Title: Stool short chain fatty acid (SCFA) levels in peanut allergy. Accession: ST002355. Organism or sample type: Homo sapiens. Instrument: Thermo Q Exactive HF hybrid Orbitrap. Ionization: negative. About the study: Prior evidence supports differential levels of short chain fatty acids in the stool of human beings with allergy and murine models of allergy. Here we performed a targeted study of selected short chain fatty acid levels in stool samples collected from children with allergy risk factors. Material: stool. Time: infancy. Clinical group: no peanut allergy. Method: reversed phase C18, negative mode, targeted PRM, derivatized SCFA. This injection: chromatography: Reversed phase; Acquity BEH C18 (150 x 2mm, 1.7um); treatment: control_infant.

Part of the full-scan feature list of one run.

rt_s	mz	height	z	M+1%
398	352.1269	6.6e3	-	-
398	413.0171	6.4e3	-	-
398	306.0690	5.7e3	-	-
398	174.9333	5.5e3	-	-
398	331.0901	2.5e4	-	-
398	304.0710	2.2e4	-	-
398	382.0876	1.7e4	-	-
398	181.0170	9.6e3	-	-
398	199.0021	6.4e3	-	-
398	249.0315	6.2e3	-	-
398	174.9977	2.1e4	-	-
398	235.9921	1.4e4	-	-
398	339.9115	7.1e3	-	-
398	165.9313	6.4e3	-	-
398	165.0186	6.1e3	-	-
398	401.8831	6.0e3	-	-
398	199.0220	5.6e3	-	-
398	168.9197	5.4e3	-	-
399	299.9349	1.3e4	-	-
399	199.8992	1.3e4	-	-
399	211.0461	1.1e4	-	-
399	252.9036	7.8e3	-	-
399	187.9342	7.2e3	-	-
399	226.9002	5.1e3	-	-
399	309.9638	2.4e4	-	-
399	226.9696	7.6e3	-	-
399	411.8818	6.6e3	-	-
399	228.9792	6.4e3	-	-
399	272.9446	6.2e3	-	-
399	237.9077	6.1e3	-	-
400	174.9962	2.4e4	-	-
400	235.8638	9.3e3	-	-
400	255.0109	8.7e3	-	-
400	339.9120	8.7e3	-	-
400	327.8974	8.6e3	-	-
400	189.0165	8.0e3	-	-
400	281.0103	7.2e3	-	-
400	200.9192	6.6e3	-	-
400	180.9307	5.9e3	-	-
400	414.8905	5.5e3	-	-
400	235.9899	1.7e4	-	-
400	207.9840	7.8e3	-	-
400	180.9121	6.7e3	-	-
400	168.9050	5.8e3	-	-
400	319.8896	5.4e3	-	-
400	180.8127	6.7e3	-	-
401	168.9232	3.0e4	-	-
401	168.9052	8.0e3	-	-
401	339.9113	7.9e3	-	-
401	193.9263	6.3e3	-	-
401	316.8968	5.1e3	-	-
401	296.0892	1.7e4	-	-
401	402.8993	5.1e3	-	-
401	299.1153	8.7e3	-	-
401	219.8625	6.2e3	-	-
401	296.9479	6.0e3	-	-
401	377.8581	5.2e3	-	-
401	361.1008	2.6e4	-	-
401	412.0981	1.9e4	-	-
401	295.8821	7.3e3	-	-
401	212.9841	7.1e3	-	-
401	327.9073	7.0e3	-	-
401	492.8065	6.7e3	-	-
401	339.9116	6.7e3	-	-
401	220.9127	5.9e3	-	-
401	377.8444	5.7e3	-	-
401	300.9745	5.6e3	-	-
402	236.0677	7.5e3	-	-
402	199.0972	7.3e3	-	-
402	187.9921	6.8e3	-	-
402	301.8783	5.9e3	-	-
402	165.9312	5.5e3	-	-
402	199.8992	1.4e4	-	-
402	249.9050	5.9e3	-	-
402	402.1175	8.2e3	-	-
402	168.9053	7.4e3	-	-
402	178.9936	5.5e3	-	-
403	235.8614	1.6e4	-	-
403	180.9291	1.1e4	-	-
403	235.9625	6.9e3	-	-
403	400.9099	5.5e3	-	-
403	385.8342	5.4e3	-	-
403	291.8655	6.1e3	-	-
403	152.9246	6.1e3	-	-
403	228.9635	5.5e3	-	-
403	323.9387	5.4e3	-	-
403	215.0097	2.4e4	-	-
403	238.0470	1.2e4	-	-
403	197.9227	6.1e3	-	-
403	282.8800	5.9e3	-	-
403	363.8764	5.9e3	-	-
404	199.8989	1.0e4	-	-
404	339.9117	8.2e3	-	-
404	421.8430	6.5e3	-	-
404	204.9366	6.1e3	-	-
404	222.8858	5.4e3	-	-
404	339.8850	1.3e4	-	-
404	489.8719	6.3e3	-	-
404	475.8604	6.0e3	-	-
404	438.8746	5.9e3	-	-
404	396.8824	5.6e3	-	-
404	243.1238	5.2e3	-	-
405	235.9905	1.6e4	-	-
405	429.8603	8.4e3	-	-
405	232.9981	7.4e3	-	-
405	190.9748	6.3e3	-	-
405	154.9275	5.8e3	-	-
405	174.9966	2.2e4	-	-
405	199.8988	1.2e4	-	-
405	489.8304	8.6e3	-	-
405	207.9842	6.9e3	-	-
405	226.9113	5.3e3	-	-
405	160.8920	5.6e3	-	-
405	296.0891	2.4e4	-	-
405	424.2043	1.6e4	-	-
405	422.2086	1.4e4	-	-
405	180.8129	7.7e3	-	-
405	171.0194	7.3e3	-	-
405	339.9115	7.3e3	-	-
405	482.8125	6.1e3	-	-
405	284.9323	6.0e3	-	-
405	226.9001	5.3e3	-	-
406	413.1718	2.6e4	1	23
406	386.2318	2.5e4	1	20
406	154.0138	6.8e3	-	-
406	183.9127	6.6e3	-	-
406	212.9840	5.5e3	-	-
406	491.1881	1.9e4	-	-
406	306.1576	1.4e4	-	-
406	442.8947	8.1e3	-	-
406	350.1168	5.4e3	-	-
406	461.2276	1.3e4	-	-
406	415.1690	9.8e3	-	-
406	226.1560	7.1e3	-	-
406	378.1920	5.1e3	-	-
407	288.9014	5.6e3	-	-
407	212.0199	2.5e4	-	-
407	318.1058	8.1e3	-	-
407	227.9243	6.4e3	-	-
407	174.9141	2.2e4	-	-
407	168.9055	6.6e3	-	-
407	283.1324	1.1e4	-	-
407	332.9225	6.8e3	-	-
407	257.8194	6.3e3	-	-
408	242.8759	5.9e3	-	-
408	411.1893	5.7e3	-	-
408	345.1249	1.9e4	-	-
408	165.9311	7.0e3	-	-
408	363.8892	5.9e3	-	-
408	171.9862	5.5e3	-	-
408	199.8993	1.1e4	-	-
408	210.9300	5.8e3	-	-
409	165.0299	1.0e4	-	-
409	299.0829	7.5e3	-	-
409	378.8457	5.9e3	-	-
409	453.8217	5.4e3	-	-
409	196.9890	5.4e3	-	-
409	236.0869	2.3e4	-	-
409	489.8304	7.0e3	-	-
409	156.8943	5.8e3	-	-
409	260.9203	5.3e3	-	-
409	177.9517	5.2e3	-	-
410	325.1179	2.7e4	-	-
410	180.8119	9.4e3	-	-
410	226.9695	5.2e3	-	-
410	233.0680	1.1e4	-	-
410	366.9313	7.5e3	-	-
410	481.8775	6.5e3	-	-
410	226.9007	5.5e3	-	-
410	154.9274	5.3e3	-	-
411	279.0738	8.3e3	-	-
411	283.9472	7.6e3	-	-
411	190.9752	6.7e3	-	-
411	166.0125	5.3e3	-	-
411	174.9969	2.5e4	-	-
411	235.9904	1.8e4	-	-
411	363.8763	5.8e3	-	-
411	391.8886	7.3e3	-	-
411	308.8988	6.7e3	-	-
411	290.9715	6.5e3	-	-
412	152.9247	5.3e3	-	-
412	196.9466	9.6e3	-	-
412	207.9845	9.3e3	-	-
412	193.9263	7.6e3	-	-
413	333.8953	9.4e3	-	-
413	174.9142	2.2e4	-	-
413	482.1282	2.1e4	-	-
413	235.8622	1.8e4	-	-
413	252.0751	1.4e4	-	-
413	339.9123	1.2e4	-	-
413	255.9511	2.1e4	-	-
413	264.9347	2.1e4	-	-
413	164.9986	1.8e4	-	-
413	277.0971	1.7e4	-	-
413	322.8872	1.4e4	-	-
413	180.9293	1.4e4	-	-
413	342.9480	1.2e4	-	-
413	198.9223	1.0e4	-	-
413	349.9953	2.8e4	-	-
413	487.9855	2.1e4	-	-
413	424.0196	2.0e4	-	-
413	296.0891	1.9e4	-	-
413	324.9086	1.4e4	-	-
413	192.9321	1.2e4	-	-
414	415.9860	2.6e4	-	-
414	313.0010	2.4e4	-	-
414	354.0327	2.3e4	-	-
414	169.0914	1.8e4	-	-
414	207.9761	1.4e4	-	-
414	178.0253	1.2e4	-	-
414	172.9407	2.6e4	-	-
414	343.1676	1.7e4	-	-
414	307.0868	1.6e4	-	-
414	233.9468	2.5e4	-	-
414	326.0912	2.3e4	-	-
414	359.1038	1.9e4	-	-
414	317.0251	1.8e4	-	-
414	425.0085	1.6e4	-	-
414	209.0793	1.5e4	-	-
414	317.1519	1.4e4	-	-
414	396.8916	1.2e4	-	-
415	349.0797	2.6e4	-	-
415	258.1037	2.2e4	-	-
415	356.0319	2.3e4	-	-
415	462.8794	1.6e4	-	-
415	336.8594	1.4e4	-	-
415	194.9883	1.3e4	-	-
415	151.0116	1.2e4	-	-
415	155.0454	1.1e4	-	-
415	327.9216	2.4e4	-	-
415	420.9075	1.7e4	-	-
415	271.9249	1.6e4	-	-
415	369.9060	1.6e4	-	-
415	181.0159	1.5e4	-	-
415	188.1005	1.3e4	-	-
415	370.8871	1.2e4	-	-
416	252.9969	2.6e4	-	-
416	328.0956	1.1e4	-	-
416	422.1851	2.9e4	-	-
416	245.0530	2.1e4	-	-
416	230.8868	2.0e4	-	-
416	352.9958	1.8e4	-	-
416	200.9329	1.5e4	-	-
416	210.0769	2.4e4	-	-
416	423.2008	2.1e4	-	-
416	276.0605	1.6e4	-	-
416	162.0190	1.6e4	-	-
416	403.8792	1.5e4	-	-
416	325.9069	1.3e4	-	-
416	308.9167	1.2e4	-	-
416	274.9607	1.1e4	-	-
416	391.8886	7.0e3	-	-
416	199.9361	2.1e4	-	-
416	239.1290	1.4e4	-	-
416	322.9046	1.0e4	-	-
417	413.8900	1.7e4	-	-
417	227.0924	1.7e4	-	-
417	420.9836	2.2e4	-	-
417	196.9467	1.2e4	-	-
417	342.9668	1.1e4	-	-
417	292.1055	9.8e3	-	-
417	429.8603	8.4e3	-	-
417	189.0165	8.2e3	-	-
417	191.1073	1.2e4	-	-
417	309.8568	1.2e4	-	-
418	240.9288	2.6e4	-	-
418	437.8491	1.5e4	-	-
418	323.9008	1.2e4	-	-
418	294.9857	1.1e4	-	-
418	169.0500	1.0e4	-	-
418	250.8843	9.1e3	-	-
418	314.9245	9.0e3	-	-
418	390.8751	6.5e3	-	-
418	260.9203	5.9e3	-	-
418	290.9716	5.7e3	-	-
418	209.0790	1.2e4	-	-
418	173.1178	7.7e3	-	-
418	180.9887	6.5e3	-	-
418	332.9382	9.0e3	-	-
418	327.9073	7.7e3	-	-
418	174.9333	6.1e3	-	-
418	165.0187	5.9e3	-	-
418	300.9199	5.3e3	-	-
418	259.9163	5.2e3	-	-
418	320.9041	1.4e4	-	-
418	159.0655	1.1e4	-	-
418	194.9664	5.8e3	-	-
418	250.8877	5.1e3	-	-
419	307.8910	1.9e4	-	-
419	286.9086	1.5e4	-	-
419	167.0707	7.4e3	-	-
419	315.8643	7.1e3	-	-
419	245.9475	5.5e3	-	-
419	345.8648	5.2e3	-	-
419	184.9182	2.7e4	-	-
419	235.8635	1.2e4	-	-
419	181.9371	7.8e3	-	-
419	257.9193	1.3e4	-	-
419	282.9540	9.8e3	-	-
420	180.9305	1.1e4	-	-
420	229.8743	1.1e4	-	-
420	316.8878	1.0e4	-	-
420	185.0427	5.4e3	-	-
420	379.0902	2.0e4	-	-
420	164.9986	1.1e4	-	-
420	352.0713	1.0e4	-	-
420	180.8122	8.6e3	-	-
420	244.9397	7.6e3	-	-
421	199.8990	1.1e4	-	-
421	213.0556	1.0e4	-	-
421	452.0699	5.9e3	-	-
421	174.9966	2.4e4	-	-
421	402.8994	6.0e3	-	-
422	305.8611	9.4e3	-	-
422	273.9237	9.3e3	-	-
422	339.9121	1.2e4	-	-
422	209.9188	6.5e3	-	-
422	266.9103	5.8e3	-	-
422	154.9275	5.5e3	-	-
422	207.8365	2.2e4	-	-
422	226.9276	9.5e3	-	-
422	323.9387	8.4e3	-	-
422	168.9055	7.1e3	-	-
422	182.8996	6.2e3	-	-
422	212.9841	6.1e3	-	-
422	228.9793	5.5e3	-	-
422	170.8703	3.0e4	-	-
422	373.9057	9.2e3	-	-
422	489.8719	5.3e3	-	-
423	199.8991	1.2e4	-	-
423	209.8336	1.0e4	-	-
423	260.9204	6.2e3	-	-
423	421.8431	6.0e3	-	-
423	301.0310	5.5e3	-	-
423	316.9065	6.7e3	-	-
423	295.8822	6.7e3	-	-
423	193.0502	6.5e3	-	-
423	197.9228	6.2e3	-	-
424	161.8842	5.7e3	-	-
424	237.9562	5.4e3	-	-
424	252.0628	2.0e4	-	-
424	301.9347	9.4e3	-	-
424	183.9127	6.2e3	-	-
424	197.8895	7.3e3	-	-
424	192.9707	6.6e3	-	-
424	210.8838	6.6e3	-	-
424	219.8625	5.8e3	-	-
424	180.9121	5.7e3	-	-
424	174.9139	2.4e4	-	-
425	199.9394	7.1e3	-	-
425	159.8932	6.9e3	-	-
425	237.9077	6.1e3	-	-
425	282.8800	5.7e3	-	-
425	199.8992	1.3e4	-	-
425	162.8928	9.2e3	-	-
425	167.0707	5.9e3	-	-
425	227.9667	5.9e3	-	-
425	187.8884	5.5e3	-	-
425	224.9134	1.1e4	-	-
425	232.9981	8.3e3	-	-
425	213.8729	5.1e3	-	-
426	171.0194	6.8e3	-	-
426	378.8458	5.6e3	-	-
426	287.0449	1.1e4	-	-
426	227.9243	6.7e3	-	-
426	181.0157	1.1e4	-	-
426	207.9840	7.0e3	-	-
426	241.0390	6.9e3	-	-
426	243.0108	6.1e3	-	-
426	355.8938	5.4e3	-	-
426	174.9965	2.4e4	-	-
426	235.9901	1.7e4	-	-
426	339.9118	7.8e3	-	-
426	190.9747	6.2e3	-	-
427	352.9199	7.0e3	-	-
427	385.9397	6.6e3	-	-
427	418.8467	6.3e3	-	-
427	177.9517	5.7e3	-	-
427	250.8877	5.6e3	-	-
427	423.8437	5.1e3	-	-
427	333.8952	9.9e3	-	-
427	352.8727	7.7e3	-	-
427	453.8218	6.2e3	-	-
427	235.9625	5.9e3	-	-
427	212.9841	7.2e3	-	-
427	254.9418	5.5e3	-	-
427	278.9714	5.5e3	-	-
427	308.9362	5.3e3	-	-
428	282.1099	1.5e4	-	-
428	399.9205	1.2e4	-	-
428	187.8732	8.7e3	-	-
428	392.8470	7.4e3	-	-
428	194.9664	6.3e3	-	-
428	228.9635	7.0e3	-	-
428	196.0247	6.2e3	-	-
428	155.0706	6.1e3	-	-
428	401.8831	5.9e3	-	-
428	283.9297	5.1e3	-	-
428	339.9119	1.0e4	-	-
428	330.8996	9.8e3	-	-
